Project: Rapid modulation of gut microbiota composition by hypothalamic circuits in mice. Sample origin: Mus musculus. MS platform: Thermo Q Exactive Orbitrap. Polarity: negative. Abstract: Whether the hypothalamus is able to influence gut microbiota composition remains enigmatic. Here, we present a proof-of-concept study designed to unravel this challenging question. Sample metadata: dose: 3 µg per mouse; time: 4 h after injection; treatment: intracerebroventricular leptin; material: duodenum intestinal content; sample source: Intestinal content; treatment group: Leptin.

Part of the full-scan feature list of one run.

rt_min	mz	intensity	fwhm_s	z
19.56	186.8983	1.7e5	106	-
19.56	224.9092	9.3e4	125	-
19.56	210.8679	8.9e4	93	-
19.56	98.0256	5.4e4	55	-
19.56	295.2278	4.7e4	74	-
19.56	112.9885	4.2e4	22	-
19.56	260.9161	3.7e4	32	-
19.56	114.0208	3.5e4	19	-
19.56	214.9541	3.1e4	96	-
19.61	68.9958	3.0e5	13	-
19.61	257.8191	1.6e5	42	-
19.61	182.9792	4.5e4	22	-
19.61	124.8923	4.3e4	55	-
19.61	176.0396	4.1e4	26	-
19.61	172.9423	4.0e4	51	-
19.61	238.9320	4.0e4	96	-
19.61	220.9627	3.6e4	29	-
19.61	185.0575	3.3e4	45	-
19.61	325.2388	2.4e4	16	-
19.67	135.0520	4.0e4	26	-
19.72	185.8665	4.3e5	109	-
19.72	92.9287	6.3e4	71	-
19.72	136.9111	4.1e4	23	-
19.72	62.9853	3.1e4	32	-
19.77	231.9438	1.2e5	112	-
19.77	135.9722	4.3e4	26	-
19.77	90.9114	4.1e4	65	-
19.77	151.0624	3.7e4	106	-
19.77	236.9533	3.0e4	19	-
19.83	174.0029	2.9e5	167	-
19.83	141.8690	1.8e5	154	-
19.83	143.8661	1.2e5	106	-
19.83	124.9852	7.1e4	100	-
19.83	142.9829	5.3e4	42	-
19.83	96.0100	5.1e4	32	-
19.83	74.0249	3.3e4	54	-
19.88	146.9842	8.1e4	42	-
19.88	213.9113	7.7e4	48	-
19.88	91.9909	6.9e4	148	-
19.88	138.8614	3.9e4	90	-
19.88	178.9213	3.5e4	45	-
19.88	311.2230	2.8e4	52	-
19.93	91.0274	4.0e5	42	-
19.93	187.1096	7.7e4	16	-
19.93	248.0777	3.4e4	51	-
19.93	143.0362	3.0e4	29	-
19.93	118.0241	2.7e4	35	-
19.99	163.8739	6.7e4	116	-
19.99	182.8976	5.8e4	45	-
19.99	316.9213	5.7e4	55	-
19.99	209.9495	5.5e4	51	-
19.99	212.8649	4.3e4	19	-
19.99	259.8160	3.7e4	26	-
19.99	135.9221	3.6e4	71	-
19.99	165.8376	3.5e4	26	-
20.04	141.0318	3.9e4	35	-
20.04	206.9223	2.8e4	32	-
20.10	182.9807	8.3e4	32	-
20.10	128.8793	4.3e4	32	-
20.10	116.9085	4.1e4	90	-
20.15	185.8460	5.0e4	106	-
20.15	152.9970	4.2e4	106	-
20.15	239.0775	3.3e4	39	-
20.15	157.8732	2.3e4	35	-
20.20	146.9246	5.0e4	158	-
20.20	157.0378	2.7e4	19	-
20.26	213.8837	1.0e5	26	-
20.26	208.0548	4.1e4	39	-
20.31	189.9324	1.4e5	29	-
20.31	186.8650	7.5e4	19	-
20.31	140.0366	6.4e4	58	-
20.31	145.9428	5.9e4	16	-
20.31	240.9025	4.5e4	32	-
20.31	130.9935	4.0e4	20	-
20.36	90.9971	2.2e5	19	-
20.36	310.9311	1.3e5	58	-
20.36	337.8769	3.3e4	16	-
20.36	226.9098	2.8e4	16	-
20.42	91.0267	2.7e5	13	-
20.42	146.9623	1.7e5	13	-
20.42	321.9041	1.0e5	23	-
20.42	188.9726	7.2e4	23	-
20.42	389.8919	6.0e4	16	-
20.42	69.0095	4.2e4	71	-
20.42	90.9344	4.0e4	32	-
20.47	225.9271	2.2e5	71	-
20.47	90.9934	1.6e5	26	-
20.47	388.8746	5.5e4	23	-
20.47	348.9405	4.9e4	23	-
20.47	303.9598	4.9e4	45	-
20.47	400.2790	4.8e4	29	-
20.53	191.9471	5.0e5	48	-
20.53	91.0275	4.4e5	36	-
20.53	242.9436	4.4e5	45	-
20.53	90.9824	2.8e5	26	-
20.53	304.9140	2.1e5	29	-
20.53	259.9334	1.5e5	55	-
20.53	218.9829	1.3e5	52	-
20.53	286.9697	1.1e5	36	-
20.53	372.9014	1.1e5	29	-
20.53	166.9254	8.5e4	26	-
20.53	178.9500	8.2e4	29	-
20.53	320.8866	7.7e4	58	-
20.53	174.9610	4.7e4	29	-
20.53	174.0417	2.9e4	52	-
20.58	208.9367	2.1e5	58	-
20.58	300.9023	3.0e4	26	-
20.64	90.9805	4.1e5	13	-
20.64	164.9283	1.9e5	55	-
20.64	235.9727	5.3e4	55	-
20.64	159.0673	3.6e4	48	-
20.64	313.9312	3.4e4	23	-
20.69	232.9150	9.0e4	48	-
20.69	196.9476	2.7e4	32	-
20.74	68.9958	3.4e5	29	-
20.74	210.9323	6.7e4	48	-
20.74	327.9213	5.0e4	81	-
20.74	401.2913	4.6e4	77	-
20.74	82.9466	3.5e4	45	-
20.74	144.9246	3.4e4	52	-
20.74	176.9612	3.3e4	32	-
20.80	181.9184	1.0e5	48	-
20.80	276.9238	5.7e4	71	-
20.85	93.0103	5.2e4	29	-
20.90	90.9806	4.5e5	16	-
20.90	295.2279	4.1e4	71	-
20.96	73.9708	5.1e4	283	-
20.96	400.2790	4.2e4	22	-
20.96	346.0562	4.0e4	26	-
21.01	249.9049	4.7e4	71	-
21.01	327.0947	4.5e4	80	-
21.01	160.0626	3.7e4	32	-
21.01	129.0323	3.4e4	48	-
21.06	220.9629	4.5e4	39	-
21.06	172.0989	3.4e4	26	-
21.06	311.2230	3.0e4	32	-
21.12	90.9812	4.7e5	48	-
21.12	145.9509	4.8e4	110	-
21.12	239.0776	4.6e4	42	-
21.12	177.0413	4.5e4	64	-
21.12	62.9853	3.6e4	23	-
21.12	264.9341	3.0e4	35	-
21.12	325.2389	2.8e4	32	-
21.17	125.0257	1.4e5	19	-
21.17	186.8649	3.9e4	64	-
21.17	135.0520	3.1e4	35	-
21.17	141.0319	2.9e4	45	-
21.22	182.9809	1.0e5	26	-
21.22	228.9827	7.3e4	23	-
21.22	173.0941	5.5e4	51	-
21.22	271.2276	4.5e4	23	-
21.22	192.0674	4.2e4	64	-
21.22	182.8976	3.2e4	45	-
21.22	454.2892	2.6e4	26	-
21.28	129.0570	2.4e5	913	-
21.28	83.0256	1.6e5	161	-
21.28	147.0310	4.7e4	39	-
21.28	114.0208	4.1e4	29	-
21.33	188.8622	1.9e5	51	-
21.33	229.0061	6.9e4	245	-
21.33	91.9911	5.7e4	35	-
21.33	160.0415	4.8e4	19	-
21.33	240.9023	3.2e4	42	-
21.39	182.9977	9.4e4	119	-
21.39	164.9580	4.7e4	241	-
21.39	467.3017	4.0e4	129	-
21.39	206.9223	3.9e4	52	-
21.39	144.0466	3.6e4	32	-
21.39	227.0776	3.4e4	42	-
21.39	260.9159	3.4e4	52	-
21.39	248.8872	3.3e4	55	-
21.39	155.0474	3.1e4	19	-
21.44	137.0467	5.7e4	100	-
21.49	90.9898	8.9e4	19	-
21.49	187.8532	5.8e4	19	-
21.49	185.0575	3.4e4	35	-
21.55	90.9959	2.1e5	13	-
21.60	135.9723	3.9e4	42	-
21.65	90.0286	1.2e5	52	-
21.65	183.8492	7.4e4	213	-
21.71	90.9814	4.5e5	48	-
21.71	185.8461	5.4e4	193	-
21.71	144.9246	5.2e4	58	-
21.71	209.9198	3.9e4	52	-
21.71	164.9486	3.6e4	19	-
21.71	62.9854	3.2e4	52	-
21.71	255.9218	2.9e4	26	-
21.71	163.9300	2.5e4	32	-
21.81	68.9958	3.3e5	77	-
21.87	91.0276	4.7e5	29	-
21.87	90.9805	3.1e5	19	-
21.87	94.0121	7.0e4	620	-
21.87	118.9053	4.7e4	45	-
21.92	228.9991	1.8e5	36	-
21.92	98.0255	4.7e4	129	-
21.92	135.9221	4.5e4	138	-
21.92	292.9867	3.0e4	32	-
21.98	105.0205	6.0e5	476	-
21.98	195.8117	8.1e4	55	-
21.98	153.0317	3.7e4	39	-
